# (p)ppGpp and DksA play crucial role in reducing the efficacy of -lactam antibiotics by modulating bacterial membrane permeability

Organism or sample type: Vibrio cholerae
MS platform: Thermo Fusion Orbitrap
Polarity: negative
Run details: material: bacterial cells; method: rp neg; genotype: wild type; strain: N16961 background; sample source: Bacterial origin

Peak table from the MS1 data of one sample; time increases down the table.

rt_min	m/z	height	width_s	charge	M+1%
8.88	223.0970	2.3e4	9	-	-
8.88	255.0062	2.0e4	53	-	-
8.88	94.9249	1.1e4	99	-	-
8.88	277.0113	1.1e4	28	-	-
8.88	325.0290	1.0e4	21	-	-
8.88	249.0157	9.9e3	43	-	-
8.88	311.9438	9.3e3	78	-	-
8.88	572.8523	8.5e3	78	-	-
8.91	401.9257	3.0e4	133	-	-
8.91	371.0151	2.7e4	62	-	-
8.91	366.9837	1.9e4	50	-	-
8.91	429.0367	1.8e4	36	-	-
8.91	317.0230	1.6e4	59	-	-
8.91	359.9988	1.5e4	32	-	-
8.91	265.0108	1.4e4	53	-	-
8.91	296.8905	1.4e4	75	-	-
8.91	355.0035	1.4e4	9	-	-
8.91	229.0095	1.3e4	30	-	-
8.91	504.8647	1.2e4	62	-	-
8.91	228.9029	1.2e4	50	-	-
8.91	383.0513	1.2e4	30	-	-
8.91	269.0219	1.1e4	36	-	-
8.91	484.9880	1.0e4	20	-	-
8.91	377.0246	9.5e3	9	-	-
8.91	541.0139	9.4e3	12	-	-
8.91	230.9892	9.2e3	11	-	-
8.91	386.0091	8.0e3	36	-	-
8.94	322.9773	3.0e4	11	-	-
8.94	250.9950	2.5e4	60	-	-
8.94	94.9948	1.7e4	61	-	-
8.94	220.9843	1.7e4	39	-	-
8.94	270.9812	1.6e4	41	-	-
8.94	271.0175	1.3e4	52	-	-
8.94	477.0380	1.3e4	34	-	-
8.94	325.9065	1.0e4	76	-	-
8.94	446.9914	1.0e4	27	-	-
8.94	491.0172	9.4e3	23	-	-
8.94	197.0031	9.4e3	9	-	-
8.97	354.9837	3.2e4	46	-	-
8.97	343.0194	2.6e4	41	-	-
8.97	463.1613	2.5e4	9	-	-
8.97	286.9923	2.4e4	46	-	-
8.97	415.0213	2.3e4	52	-	-
8.97	353.0245	2.1e4	53	-	-
8.97	91.0144	1.5e4	20	-	-
8.97	463.8962	1.3e4	115	-	-
8.97	389.0254	1.3e4	27	-	-
8.97	578.8691	1.2e4	66	-	-
8.97	249.9640	8.7e3	83	-	-
8.97	378.9838	8.6e3	23	-	-
9.00	344.9962	3.2e4	36	-	-
9.00	447.0274	2.6e4	55	-	-
9.00	348.9933	2.2e4	59	-	-
9.00	254.9863	1.8e4	36	-	-
9.00	397.0306	1.8e4	50	-	-
9.00	308.9164	1.8e4	87	-	-
9.00	321.0142	1.6e4	36	-	-
9.00	300.9024	1.5e4	115	-	-
9.00	530.8662	1.4e4	122	-	-
9.00	402.9849	1.2e4	53	-	-
9.00	335.0338	1.2e4	46	-	-
9.00	328.9039	9.7e3	76	-	-
9.03	307.0186	2.9e4	28	-	-
9.03	367.0198	2.7e4	66	-	-
9.03	316.9869	2.6e4	46	-	-
9.03	403.0212	1.9e4	62	-	-
9.03	469.9131	1.9e4	123	-	-
9.03	510.8815	1.8e4	78	-	-
9.03	349.0293	1.6e4	46	-	-
9.03	582.8810	1.5e4	122	-	-
9.03	381.0355	1.4e4	32	-	-
9.03	359.9928	1.4e4	12	-	-
9.03	266.9864	9.0e3	16	-	-
9.03	329.0232	8.7e3	20	-	-
9.06	446.9060	3.2e4	107	-	-
9.06	283.0014	3.0e4	55	-	-
9.06	303.0074	3.0e4	71	-	-
9.06	315.0075	2.8e4	57	-	-
9.06	463.0214	2.1e4	93	-	-
9.06	299.0123	1.7e4	41	-	-
9.06	379.9312	1.5e4	89	-	-
9.06	159.9792	1.4e4	275	-	-
9.06	148.9496	1.2e4	156	-	-
9.06	360.9927	1.1e4	37	-	-
9.06	331.0183	1.0e4	14	-	-
9.08	287.0125	3.2e4	41	-	-
9.08	312.9905	3.0e4	21	-	-
9.08	162.9823	2.9e4	16	-	-
9.08	588.8980	1.7e4	73	-	-
9.08	352.9122	1.3e4	62	-	-
9.08	461.0432	1.2e4	27	-	-
9.11	365.0041	3.1e4	57	-	-
9.11	342.9838	2.4e4	14	-	-
9.11	319.0186	2.1e4	41	-	-
9.11	398.9900	2.0e4	53	-	-
9.11	318.9985	2.0e4	36	-	-
9.11	347.0136	1.9e4	59	-	-
9.11	92.9278	1.7e4	105	-	-
9.11	292.9827	1.7e4	28	-	-
9.11	339.0248	1.6e4	27	-	-
9.11	295.0019	1.5e4	32	-	-
9.11	417.1558	1.5e4	14	-	-
9.11	416.9807	1.5e4	39	-	-
9.11	327.0081	1.3e4	7	-	-
9.11	298.8875	1.1e4	59	-	-
9.14	258.9812	3.0e4	36	-	-
9.14	404.9805	2.7e4	41	-	-
9.14	339.0049	2.7e4	43	-	-
9.14	433.0480	2.2e4	41	-	-
9.14	313.0089	2.0e4	23	-	-
9.14	379.0197	1.7e4	45	-	-
9.14	375.0258	1.6e4	28	-	-
9.14	427.0213	1.6e4	46	-	-
9.14	293.0027	1.6e4	37	-	-
9.14	445.0317	1.4e4	55	-	-
9.14	459.8843	1.3e4	64	-	-
9.14	583.0225	1.2e4	25	-	-
9.14	376.9037	1.0e4	11	-	-
9.17	483.0448	3.0e4	45	-	-
9.17	442.8941	2.6e4	64	-	-
9.17	463.0018	2.6e4	73	-	-
9.17	399.0261	2.3e4	57	-	-
9.17	431.0324	2.1e4	50	-	-
9.17	349.0089	1.9e4	39	-	-
9.17	527.0346	1.5e4	41	-	-
9.17	413.0417	1.1e4	32	-	-
9.20	296.9779	3.1e4	14	-	-
9.20	421.0113	2.6e4	61	-	-
9.20	357.0153	2.4e4	39	-	-
9.20	178.9937	1.7e4	9	-	-
9.20	577.0310	1.6e4	75	-	-
9.20	465.0542	1.5e4	28	-	-
9.20	301.0076	1.3e4	39	-	-
9.23	425.0228	1.8e4	43	-	-
9.23	372.9743	1.8e4	28	-	-
9.23	474.0080	1.4e4	21	-	-
9.26	520.9104	2.9e4	119	-	-
9.26	529.0301	2.4e4	53	-	-
9.26	445.0111	2.3e4	75	-	-
9.26	463.0386	1.7e4	52	-	-
9.26	435.0273	1.6e4	48	-	-
9.26	415.0575	1.5e4	25	-	-
9.26	391.0201	1.5e4	27	-	-
9.29	321.2107	3.0e4	21	-	-
9.29	453.0175	2.4e4	62	-	-
9.29	310.9933	2.2e4	27	-	-
9.29	312.9923	2.0e4	27	-	-
9.29	511.0397	1.9e4	34	-	-
9.29	430.9284	1.5e4	64	-	-
9.29	607.0224	1.2e4	9	-	-
9.32	497.0240	3.0e4	55	-	-
9.32	240.9288	2.4e4	112	-	-
9.32	480.9927	2.3e4	70	-	-
9.32	595.0218	2.3e4	73	-	-
9.32	345.0148	2.0e4	27	-	-
9.32	411.0259	1.9e4	43	-	-
9.32	479.0336	1.8e4	50	-	-
9.32	627.0278	1.6e4	75	-	-
9.32	609.0382	1.4e4	25	-	-
9.32	484.9884	1.4e4	16	-	-
9.32	116.9207	1.3e4	80	-	-
9.32	334.9773	1.3e4	50	-	-
9.32	601.0130	1.2e4	9	-	-
9.35	547.0207	3.2e4	55	-	-
9.35	481.0291	3.1e4	52	-	-
9.35	429.0166	2.8e4	55	-	-
9.35	393.0163	2.8e4	43	-	-
9.35	366.9995	2.7e4	39	-	-
9.35	561.0363	2.4e4	52	-	-
9.35	424.9861	2.4e4	50	-	-
9.35	515.0511	2.1e4	39	-	-
9.35	368.9994	1.9e4	9	-	-
9.35	359.0129	1.7e4	39	-	-
9.35	308.9779	1.7e4	11	-	-
9.35	330.9824	1.4e4	36	-	-
9.35	443.0320	1.2e4	12	-	-
9.35	497.0606	1.1e4	18	-	-
9.38	356.9957	3.2e4	29	-	-
9.38	290.9874	3.0e4	50	-	-
9.38	392.9804	2.9e4	25	-	-
9.38	394.9945	2.8e4	55	-	-
9.38	409.0105	2.7e4	37	-	-
9.38	377.0038	2.5e4	50	-	-
9.38	363.0055	2.5e4	30	-	-
9.38	362.9879	2.4e4	43	-	-
9.38	286.9763	1.8e4	11	-	-
9.38	298.9762	1.7e4	9	-	-
9.38	369.0152	1.6e4	30	-	-
9.38	144.9233	1.4e4	48	-	-
9.38	559.0408	1.4e4	37	-	-
9.41	406.9762	2.1e4	41	-	-
9.41	336.9731	2.0e4	9	-	-
9.41	170.9442	1.4e4	123	-	-
9.44	344.9791	2.5e4	11	-	-
9.44	454.9776	1.5e4	39	-	-
9.47	364.9849	2.8e4	23	-	-
9.50	330.9995	2.4e4	23	-	-
9.50	381.0151	2.1e4	32	-	-
9.50	663.0088	1.9e4	64	-	-
9.50	421.0283	1.4e4	27	-	-
